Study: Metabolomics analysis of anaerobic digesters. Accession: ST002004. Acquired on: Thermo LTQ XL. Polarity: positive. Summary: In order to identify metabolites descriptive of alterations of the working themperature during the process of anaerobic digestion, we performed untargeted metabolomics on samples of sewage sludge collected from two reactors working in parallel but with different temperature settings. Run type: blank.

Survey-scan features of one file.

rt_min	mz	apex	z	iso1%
22.65	286.125	1.2e4	-	-
22.65	105.042	9.8e3	-	-
22.65	571.220	7.3e3	-	-
22.65	60.349	5.3e3	-	-
22.66	192.141	7.8e4	1	9
22.66	104.992	1.1e4	-	-
22.66	316.985	1.0e4	-	-
22.66	114.892	9.7e3	-	-
22.66	222.152	9.1e3	-	-
22.66	79.029	6.9e3	-	-
22.66	270.094	6.4e3	-	-
22.66	59.053	6.2e3	-	-
22.66	267.172	5.5e3	-	-
22.66	56.049	5.1e3	-	-
22.68	165.109	1.3e5	-	-
22.68	60.057	7.5e3	-	-
22.68	95.024	7.0e3	-	-
22.69	88.075	6.0e4	-	-
22.69	242.087	1.2e4	-	-
22.69	59.062	8.8e3	-	-
22.71	204.141	2.3e4	-	-
22.71	158.986	6.9e3	-	-
22.71	311.095	5.1e3	-	-
22.72	345.134	3.4e5	-	-
22.72	277.105	1.5e5	-	-
22.72	233.078	1.3e5	-	-
22.72	195.122	4.6e4	-	-
22.72	321.131	3.1e4	-	-
22.72	168.123	1.9e4	-	-
22.72	151.096	1.9e4	-	-
22.72	243.288	9.2e3	-	-
22.72	305.087	8.1e3	-	-
22.74	166.115	1.1e4	-	-
22.74	98.975	9.6e3	-	-
22.74	144.982	8.7e3	-	-
22.74	95.060	7.1e3	-	-
22.74	415.283	7.1e3	-	-
22.75	590.426	1.3e4	-	-
22.75	269.102	9.2e3	-	-
22.75	324.062	8.8e3	-	-
22.75	95.024	5.8e3	-	-
22.77	286.183	7.7e3	-	-
22.78	123.091	3.2e5	-	-
22.78	96.922	9.5e3	-	-
22.78	204.016	8.7e3	-	-
22.80	64.015	1.9e5	-	-
22.80	165.109	1.4e5	1	8
22.80	310.092	6.8e3	-	-
22.80	82.052	6.6e3	-	-
22.80	146.099	5.4e3	-	-
22.81	60.044	3.3e5	-	-
22.81	207.159	7.9e3	-	-
22.81	286.044	7.7e3	-	-
22.81	612.357	6.1e3	-	-
22.81	139.991	5.7e3	-	-
22.83	117.113	2.1e4	-	-
22.83	164.140	9.7e3	-	-
22.83	222.005	7.6e3	-	-
22.83	466.623	6.1e3	-	-
22.84	198.950	7.2e3	-	-
22.86	382.028	7.7e3	-	-
22.87	165.109	1.5e5	-	-
22.87	286.107	3.4e4	-	-
22.89	114.893	1.1e4	-	-
22.90	158.996	3.5e4	-	-
22.90	164.103	1.8e4	-	-
22.90	164.080	1.0e4	-	-
22.90	503.334	9.2e3	-	-
22.90	213.934	7.6e3	-	-
22.90	124.086	6.9e3	-	-
22.92	354.941	1.4e4	-	-
22.92	330.336	8.1e3	-	-
22.92	482.404	7.2e3	-	-
22.92	139.991	5.9e3	-	-
22.93	64.015	2.0e5	-	-
22.96	140.001	1.6e5	-	-
22.96	326.066	4.4e4	-	-
22.96	269.101	9.1e3	-	-
22.96	60.349	5.7e3	-	-
22.98	172.152	5.6e3	-	-
22.99	155.154	1.5e5	-	-
22.99	277.105	3.6e4	-	-
22.99	195.122	1.3e4	-	-
22.99	391.224	8.6e3	-	-
22.99	419.277	6.7e3	-	-
23.01	183.047	9.7e3	-	-
23.01	459.308	5.8e3	-	-
23.02	288.117	2.1e4	-	-
23.02	59.062	1.3e4	-	-
23.02	105.042	7.5e3	-	-
23.02	166.116	7.3e3	-	-
23.04	358.367	6.1e3	-	-
23.05	136.940	2.5e5	-	-
23.05	79.991	1.0e4	-	-
23.05	237.979	9.1e3	-	-
23.05	164.125	7.6e3	-	-
23.07	289.113	1.4e4	-	-
23.08	268.094	1.0e4	-	-
23.08	164.096	9.8e3	-	-
23.10	164.106	5.8e4	-	-
